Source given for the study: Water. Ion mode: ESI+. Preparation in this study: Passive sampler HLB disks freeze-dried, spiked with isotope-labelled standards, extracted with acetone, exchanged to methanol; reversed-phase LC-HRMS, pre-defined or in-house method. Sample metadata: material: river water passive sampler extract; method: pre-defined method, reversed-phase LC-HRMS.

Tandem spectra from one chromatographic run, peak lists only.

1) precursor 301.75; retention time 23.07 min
major (> 25 %):
161.0942,135.0421
minor (≤ 25 %):
177.0543,91.0539,57.0682,177.0506,55.0524,91.0498,164.9171,146.0693,109.0966,177.0468,105.0686,164.9261,67.0542,186.9104,255.1005,133.0981,133.1013,131.0814,203.1012,121.0988

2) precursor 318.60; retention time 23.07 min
major (> 25 %):
161.0942,312.3597,135.0438,312.3722
minor (≤ 25 %):
311.1626,313.3629,162.0971,313.3679,312.3449,57.0672,313.3728,312.3250,177.0468,312.3350,177.0524,312.1712,162.0918,89.0556,60.0784,312.1663,89.0583,146.0659

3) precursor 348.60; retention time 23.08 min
major (> 25 %):
210.1088,327.0730,327.0780,192.0951,164.9171,327.0831,326.9663,203.0532,327.0882,57.0682
minor (≤ 25 %):
332.3315,210.1190,334.2331,326.9714,123.1170,184.8853,324.3216,192.1009,109.0996,328.0766,332.3238,326.9562

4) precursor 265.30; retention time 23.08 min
major (> 25 %):
256.2632
minor (≤ 25 %):
57.0682,257.2665,88.0727,102.0898,55.0534,71.0835,69.0705,116.1045,69.0681,83.0839,95.0840,74.0563,109.0996,74.0587,107.0855,258.2672,71.0870,81.0681,79.0522,158.1519,97.0999

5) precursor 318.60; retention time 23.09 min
major (> 25 %):
161.0942,312.3597,312.3672,135.0421,312.3523
minor (≤ 25 %):
311.1601,312.3722,311.1700,313.3654,312.3474,162.0971,57.0682,60.0784,313.3728,177.0524,136.0440,136.0473,162.1043,313.3505,312.1638,67.0531,109.0952

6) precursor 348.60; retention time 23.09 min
major (> 25 %):
210.1108,210.1068,327.0755,327.0857,326.9638,164.9171,327.0704,57.0682,164.9225,203.0512
minor (≤ 25 %):
192.1009,338.3417,192.0951,98.9848,338.3365,135.1139,184.8872,328.0893,328.0816,164.9135,95.0826,328.0740

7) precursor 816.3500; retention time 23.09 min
major (> 25 %):
672.5281,133.0819,459.2755,677.4737,177.1122,693.4465,677.4883,716.5517,678.4789,459.2905,694.4783,89.0583,673.5333,721.5017,221.1362,737.4714,760.5764
minor (≤ 25 %):
765.5478

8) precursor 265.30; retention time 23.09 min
major (> 25 %):
256.2610
minor (≤ 25 %):
57.0683,257.2688,88.0741,257.2598,102.0898,74.0575,71.0858,69.0682,55.0534,116.1045,71.0835,116.1075,67.0519,81.0656,105.0657,83.0826,95.0826,258.2628,241.0638,158.1519

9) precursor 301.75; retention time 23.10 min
major (> 25 %):
161.0960,135.0438
minor (≤ 25 %):
177.0562,57.0693,164.9190,177.0487,91.0525,81.0669,146.0694,146.0728,164.9244,69.0705,55.0513,69.0670,133.0965,95.0826,95.0840,105.0686,91.0499,186.9085,57.0661,143.0818

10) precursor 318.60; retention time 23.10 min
major (> 25 %):
161.0943,312.3573,135.0405,312.3524
minor (≤ 25 %):
311.1676,313.3605,312.3400,313.3704,162.0954,312.3251,177.0543,57.0672,162.1025,60.0784,109.0996,313.3754,89.0583,312.3325,109.0967,312.1663,312.1614,232.0734

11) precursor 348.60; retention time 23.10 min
major (> 25 %):
210.1109,210.1048,327.0807,326.9715,164.9208,326.9639,326.9588,164.9171,57.0693
minor (≤ 25 %):
328.0843,338.3366,164.9280,192.0951,203.0473,327.0933,109.0996,192.1029,57.0672,328.9621,91.0525,328.0715,89.0583

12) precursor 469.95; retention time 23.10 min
major (> 25 %):
89.0583,443.3332,133.0852,164.9208,443.1913,443.2120,177.1085,459.1643,459.1763,184.8911,459.2756,444.3328,455.3310
minor (≤ 25 %):
459.3027,283.1667,465.2093,283.1786,149.0227

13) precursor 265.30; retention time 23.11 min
major (> 25 %):
256.2633
minor (≤ 25 %):
57.0683,257.2643,88.0754,102.0884,88.0728,71.0835,55.0534,257.2778,256.2858,55.0513,74.0575,69.0682,158.1537,95.0840,107.0826,116.1045,256.2903,88.0793,81.0656,81.0681,256.2948

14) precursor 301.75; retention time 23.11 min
major (> 25 %):
161.0943,135.0422
minor (≤ 25 %):
177.0525,107.0855,91.0525,57.0672,105.0283,95.0840,177.0581,147.0415,109.1011,105.0671,164.9244,146.0677,177.0450,69.0670,164.9171,146.0711,67.0508,255.0983,109.0629,184.8873

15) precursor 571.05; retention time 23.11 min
major (> 25 %):
133.0819,177.1122,371.2264,327.2050,415.2543,531.2446,164.9244
minor (≤ 25 %):
531.3903,515.2599,89.0557,547.2338,547.3553,531.3644,180.8892,532.2676,200.8608,184.8854,517.3045,532.3842,559.2924

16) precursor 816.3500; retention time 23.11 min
major (> 25 %):
133.0836,672.5246,693.4540,677.4739,459.2786,89.0570,177.1085,760.5844,673.5334,737.4754,678.4754,716.5593,721.5094,781.5086
minor (≤ 25 %):
722.5090,765.5363,721.4905,717.5480,781.5283,503.3040,694.4599,761.5681

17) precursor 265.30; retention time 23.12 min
major (> 25 %):
256.2610
minor (≤ 25 %):
57.0682,257.2643,88.0754,88.0727,257.2710,102.0884,71.0835,55.0524,116.1045,88.0780,81.0669,257.2778,69.0681,74.0587,81.0694,158.1501,95.0826,241.0638,116.1090,107.0840,257.2530

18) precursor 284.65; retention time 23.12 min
major (> 25 %):
57.0693,69.0681,97.1000,83.0826,55.0513,57.0661,83.0852,282.2792,55.0555,279.0924,95.0840,107.0840,282.2721,81.0694,149.1307,247.2405,97.0972,71.0858,121.0988,201.0458,201.0419,114.0909

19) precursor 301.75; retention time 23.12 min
major (> 25 %):
161.0942,135.0405,135.0438
minor (≤ 25 %):
177.0524,109.0600,91.0539,57.0672,105.0642,91.0512,57.0693,69.0681,95.0840,186.9084,131.0830,55.0524,147.0414,203.1073,81.0669,164.9243,164.9207,109.1025,146.0694

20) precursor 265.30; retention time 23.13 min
major (> 25 %):
256.2655
minor (≤ 25 %):
57.0682,257.2688,257.2643,88.0741,102.0898,71.0835,257.2755,69.0681,55.0534,74.0575,95.0826,116.1045,158.1519,55.0555,83.0852,109.1010,81.0669,67.0519,256.2903,97.1000,116.1075

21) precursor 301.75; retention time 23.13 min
major (> 25 %):
161.0942,135.0421,135.0454
minor (≤ 25 %):
177.0506,91.0512,177.0562,69.0681,57.0693,203.1032,146.0694,164.9171,105.0312,212.2324,109.0615,212.2365,95.0826,57.0661,58.0630,105.0729,255.0960,184.8815,105.0642

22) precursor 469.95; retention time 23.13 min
major (> 25 %):
443.3301,89.0583,133.0835,164.9171,459.1823,459.1702,443.2090,443.1883,180.8929,184.8873,437.2798
minor (≤ 25 %):
460.1755,439.2047,444.3327

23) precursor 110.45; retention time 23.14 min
major (> 25 %):
58.0641,55.0534,62.9274,67.0530,79.0522,91.0538,65.0372,77.0357,80.9721,51.0220,93.0431
minor (≤ 25 %):
59.0718,59.0696,53.0369,69.0670,81.0668,64.9252,69.0693,69.0436,57.0693,66.0327,55.0159

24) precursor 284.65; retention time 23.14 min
major (> 25 %):
57.0682,69.0670,201.0418,69.0693,83.0839,201.0458,67.0519,282.2791,83.0813,55.0534,95.0826,279.0970,279.0923,67.0542,83.0864,111.0791,81.0694,279.0876,89.0609,55.0555,107.0796,89.0583

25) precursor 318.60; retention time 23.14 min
major (> 25 %):
161.0942,312.3597,312.3647,135.0421,311.1650
minor (≤ 25 %):
313.3653,313.3703,311.1551,312.3225,162.0953,60.0795,162.1007,57.0682,177.0524,312.1662,312.3349,177.0599,60.0817,177.0561,109.0995,136.0440,215.0269

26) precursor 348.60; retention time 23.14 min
major (> 25 %):
210.1067,210.1128,327.0754,327.0856,164.9153,326.9586,326.9637,164.9189
minor (≤ 25 %):
184.8853,332.3263,327.9646,324.3291,328.0816,203.0472,343.2187,192.0911,192.0989,338.3442,184.8891,210.0986,57.0693,335.2218

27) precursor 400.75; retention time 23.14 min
major (> 25 %):
311.2937,283.2611,164.9171,327.0805,395.2477,383.3297,385.2340,399.1702,184.8891,180.8891,284.2685,393.2993,107.0825,186.9084,133.0851,395.2868,135.1139

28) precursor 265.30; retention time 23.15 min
major (> 25 %):
256.2632
minor (≤ 25 %):
57.0693,257.2642,257.2687,88.0740,257.2597,102.0898,71.0846,69.0670,55.0523,116.1030,74.0574,257.2755,67.0530,256.2946,109.0995,81.0668,95.0840,74.0599,116.0999,83.0851,107.0884

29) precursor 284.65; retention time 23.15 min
major (> 25 %):
57.0682,282.2791,83.0839,69.0681,201.0438,109.0981,71.0823,55.0523,201.0498,279.0946,279.0899,95.0826,282.2838,282.2720,89.0583,71.0846,97.0999,93.0661,95.0867,279.0993,69.0716,81.0668

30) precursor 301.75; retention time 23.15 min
major (> 25 %):
161.0942,135.0421
minor (≤ 25 %):
161.1049,177.0524,91.0512,135.0519,105.0671,133.0965,164.9171,164.9207,146.0710,105.0311,177.0449,69.0681,95.0840,57.0693,57.0661,67.0530,203.1032,57.0725,121.1019,71.0846

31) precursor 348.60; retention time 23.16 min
major (> 25 %):
210.1047,210.1087,327.0703,327.0830,326.9663,164.9153,89.0622,57.0672,326.9612,98.9819,164.9207,203.0492,203.0552,192.0950,109.0981,89.0556,164.9243
minor (≤ 25 %):
324.3291,73.0461,328.0816,81.0694,184.8853

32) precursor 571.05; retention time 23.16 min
major (> 25 %):
133.0851,89.0583,177.1122,415.2570
minor (≤ 25 %):
371.2209,327.1998,164.9171,531.3803,531.2606,531.2444,547.3649,547.2336,547.3485,559.2889,221.1403,184.8929,526.4182,515.2597,355.0667

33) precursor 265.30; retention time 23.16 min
major (> 25 %):
256.2630
minor (≤ 25 %):
57.0682,257.2662,88.0740,257.2730,102.0897,71.0822,74.0586,88.0779,69.0681,55.0533,83.0825,116.1074,257.2797,257.2550,71.0857,95.0811,158.1499,109.0980,241.0635,81.0680,121.0956

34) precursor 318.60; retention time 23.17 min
major (> 25 %):
161.0940,312.3619,135.0420,311.1647
minor (≤ 25 %):
313.3651,313.3601,312.3346,311.1548,57.0682,313.3725,313.3551,162.0969,312.1659,60.0794,312.3271,57.0714,312.3197,136.0438,109.0980,162.0916,177.0560,89.0582

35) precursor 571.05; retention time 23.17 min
major (> 25 %):
133.0850,531.2504,177.1101,415.2423,531.3896,89.0582,531.2375,180.8946,547.3579,547.2364,164.9187
minor (≤ 25 %):
371.2232,327.1945,200.8625,532.3867,515.2560,535.2214,517.3549,532.2572,519.1893

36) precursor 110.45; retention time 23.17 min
major (> 25 %):
58.0640,55.0523,67.0518,77.0369,91.0524,65.0372,79.0533,62.9284,51.0209,80.9720
minor (≤ 25 %):
59.0707,93.0417,93.0444,64.9240,53.0369,64.9274,81.0693,50.0132,57.0692,69.0436,57.0321,69.0669

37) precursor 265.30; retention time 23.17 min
major (> 25 %):
256.2630
minor (≤ 25 %):
57.0682,257.2640,88.0740,102.0882,71.0834,55.0533,116.1029,74.0598,257.2775,116.1059,55.0513,69.0681,83.0851,158.1552,74.0562,81.0693,67.0530,69.0657,83.0825,130.1235,71.0810

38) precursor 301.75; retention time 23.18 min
major (> 25 %):
161.0940,161.0976,135.0420,135.0452
minor (≤ 25 %):
57.0671,177.0560,177.0522,57.0692,135.0501,164.9169,146.0675,105.0684,95.0852,95.0825,91.0524,203.1050,91.0484,164.9205,69.0681,55.0533,77.0369,147.0413

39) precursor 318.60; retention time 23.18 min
major (> 25 %):
161.0940,312.3594,135.0420,312.3644,312.3520,311.1622
minor (≤ 25 %):
311.1672,57.0682,311.1548,313.3651,312.3346,312.3271,312.3222,313.3750,177.0560,162.0952,312.1659,162.1005,60.0773,136.0471,313.3501,146.0743

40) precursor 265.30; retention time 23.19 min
major (> 25 %):
256.2632
minor (≤ 25 %):
257.2664,57.0682,88.0753,88.0727,102.0883,55.0523,74.0574,71.0834,116.1029,69.0681,55.0544,107.0854,81.0668,81.0681,109.0995,95.0839,71.0811,69.0704,83.0839,257.2799,67.0519

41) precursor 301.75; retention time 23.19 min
major (> 25 %):
161.0942,135.0421
minor (≤ 25 %):
177.0505,135.0502,57.0693,91.0511,177.0598,186.9103,105.0685,177.0561,164.9171,83.0839,95.0867,133.0997,177.0468,184.8853,164.9279,81.0681,212.2364,164.9243,91.0552,109.0643

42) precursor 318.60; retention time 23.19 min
major (> 25 %):
161.0942,312.3646,135.0421,312.3696,311.1600
minor (≤ 25 %):
311.1649,313.3653,312.3423,311.1723,312.3323,313.3553,162.0953,313.3727,312.3224,162.1006,57.0672,57.0693,60.0795,177.0542,177.0580,312.1686,136.0472

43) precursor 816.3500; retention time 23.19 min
major (> 25 %):
649.4232,721.4976,693.4537,677.4881,693.4352,737.4826,133.0851,672.5242,716.5589,177.1084,679.4370,650.4360,738.4932
minor (≤ 25 %):
716.5402,680.4363,651.4460,694.4595,663.4646,722.4973,503.3069,89.0569,281.0469

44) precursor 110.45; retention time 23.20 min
major (> 25 %):
58.0641,55.0534,67.0530,77.0369,62.9285,79.0521,91.0525,65.0383,80.9708,93.0431,59.0707,51.0210
minor (≤ 25 %):
81.0681,59.0729,53.0369,57.0693,64.9263,57.0322,55.0169,55.0482,69.0658,69.0436

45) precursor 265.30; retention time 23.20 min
major (> 25 %):
256.2632
minor (≤ 25 %):
257.2642,57.0672,57.0693,256.2744,88.0740,102.0883,102.0926,116.1014,116.1044,71.0858,71.0834,55.0513,81.0681,116.1075,74.0574,55.0534,69.0693,109.0981,158.1518,130.1204,67.0530

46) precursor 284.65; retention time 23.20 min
major (> 25 %):
57.0672,83.0826,201.0457,69.0693,55.0503,282.2720,71.0846,250.9649,81.0668,279.0946,67.0507,121.0988,109.0981,97.1013,89.0569,95.0853,164.9189,97.0958,107.0796,125.0921,114.0894,267.0052

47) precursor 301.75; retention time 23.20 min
major (> 25 %):
161.0942,135.0421,135.0388
minor (≤ 25 %):
177.0542,57.0693,57.0661,164.9207,133.0997,109.0981,69.0693,164.9153,91.0538,91.0511,184.8872,105.0656,105.0700,203.1051,146.0693,121.0988,95.0826,212.2303,55.0503

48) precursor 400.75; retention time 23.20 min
major (> 25 %):
327.0804,327.0728,89.0569,89.0596,283.2587,283.2634,133.0851,369.1195,311.2962,311.2912,369.1276,164.9153,164.9189,369.1357,133.0802,180.8891,385.2340,370.1289,109.0981,328.0815,372.3468,399.1786

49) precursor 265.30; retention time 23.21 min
major (> 25 %):
256.2633
minor (≤ 25 %):
257.2621,57.0693,57.0672,88.0741,257.2711,102.0898,88.0714,71.0835,55.0513,71.0811,69.0682,256.2836,116.1045,74.0611,107.0826,74.0587,116.1076,95.0840,105.0686,258.2763,83.0826

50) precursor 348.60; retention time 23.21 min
major (> 25 %):
210.1068,327.0731,327.0807,89.0570,57.0672,326.9639,98.9806,328.0767,203.0513
minor (≤ 25 %):
164.9190,328.0843,327.0909,203.0453,192.0971,192.1010,69.0670,192.0932,57.0714,164.9154,324.3293,164.9226,69.0693

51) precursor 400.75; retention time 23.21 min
major (> 25 %):
327.0807,327.0756,369.1279,283.2636,369.1171,311.2865,311.2939,164.9190,164.9154,327.0629,89.0557,164.9226,184.8892,399.1732,133.0836,328.0894,328.0818
minor (≤ 25 %):
399.1816,133.0803,109.0996,184.8854,385.2949

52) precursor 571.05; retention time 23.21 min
major (> 25 %):
133.0836,531.2448,415.2544,164.9208,531.3903,89.0570,531.2803,177.1085,547.3554,559.2826,547.3718,547.2208,519.1869,180.8949,515.2504,519.2701,517.2950,371.2292,569.4005

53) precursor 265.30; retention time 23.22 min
major (> 25 %):
256.2611,256.2656
minor (≤ 25 %):
57.0693,88.0741,257.2689,102.0884,88.0780,71.0835,69.0693,55.0534,116.1045,74.0587,83.0839,55.0513,257.2779,102.0941,257.2531,158.1519,116.1015,109.0981,256.2881,71.0480

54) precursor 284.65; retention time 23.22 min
major (> 25 %):
57.0683,201.0439,83.0826,164.9172,81.0682,279.0948,69.0682,55.0534,69.0705,55.0513,69.0658,97.1000,282.2793,201.0399,95.0840,282.2745,266.9962,267.0008,57.0714,55.0565,250.9628,250.9673

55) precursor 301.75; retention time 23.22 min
major (> 25 %):
161.0943,135.0406,135.0454
minor (≤ 25 %):
121.0958,177.0506,164.9190,177.0562,57.0714,57.0683,107.0826,146.0694,69.0693,91.0512,81.0732,203.1073,91.0539,105.0672,133.0982,81.0656,212.2386,255.0939,95.0813

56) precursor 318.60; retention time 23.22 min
major (> 25 %):
161.0961,312.3623,312.3549,135.0422,311.1627
minor (≤ 25 %):
311.1676,311.1577,57.0693,313.3630,313.3705,312.3251,57.0672,177.0525,313.3580,162.1008,162.0972,312.3351,135.0520,60.0773,312.1664,312.3177,313.3531

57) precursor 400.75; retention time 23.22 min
major (> 25 %):
327.0782,283.2613,369.1252,89.0583,89.0557,311.2914,369.1198,133.0852,327.0655,283.2684,369.1333,311.2964,164.9172,133.0820,164.9244
minor (≤ 25 %):
311.3038,385.2315,328.0767,399.1816,180.8949,89.0623,184.8835

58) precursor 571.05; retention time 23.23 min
major (> 25 %):
133.0852,415.2601,89.0570,177.1141,531.2448,164.9190,515.2695
minor (≤ 25 %):
416.2648,531.3839,327.2000,559.2792,371.2292,547.3652,547.2208,306.8565,184.8873,521.3739

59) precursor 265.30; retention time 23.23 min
major (> 25 %):
256.2633
minor (≤ 25 %):
57.0682,257.2643,257.2710,88.0727,88.0754,102.0898,257.2778,71.0835,71.0858,69.0693,55.0534,116.1075,116.1045,81.0694,74.0563,81.0656,158.1519,55.0513,258.2740,95.0826,256.2880

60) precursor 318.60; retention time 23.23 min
major (> 25 %):
161.0942,312.3548,312.3622,135.0405,311.1650,312.3499
minor (≤ 25 %):
311.1700,311.1601,313.3629,313.3579,57.0682,312.3275,312.3350,162.0989,162.0936,60.0795,311.1502,312.1638,312.3225,81.0669,109.0996,177.0506

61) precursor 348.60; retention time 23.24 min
major (> 25 %):
210.1068,327.0755,210.1129,98.9820,57.0693,89.0583,210.1169,328.0817
minor (≤ 25 %):
57.0661,164.9171,328.0867,98.9876,192.0970,326.9663,95.0840,192.1009,203.0512,326.9613,133.0819,73.0450,233.0346,55.0513

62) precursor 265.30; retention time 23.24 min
major (> 25 %):
256.2633
minor (≤ 25 %):
57.0693,257.2643,257.2688,88.0754,102.0898,102.0869,102.0926,71.0835,55.0534,69.0693,74.0587,74.0611,257.2778,67.0519,69.0670,116.1060,158.1483,116.1030,256.2857,95.0854,102.0955

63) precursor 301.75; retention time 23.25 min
major (> 25 %):
161.0960,135.0405
minor (≤ 25 %):
177.0543,91.0525,93.0675,95.0840,81.0694,109.0981,55.0524,58.0641,69.0670,57.0693,91.0499,203.1012,146.0727,81.0669,164.9171,164.9225,147.0397,159.1155,186.9104,109.0629
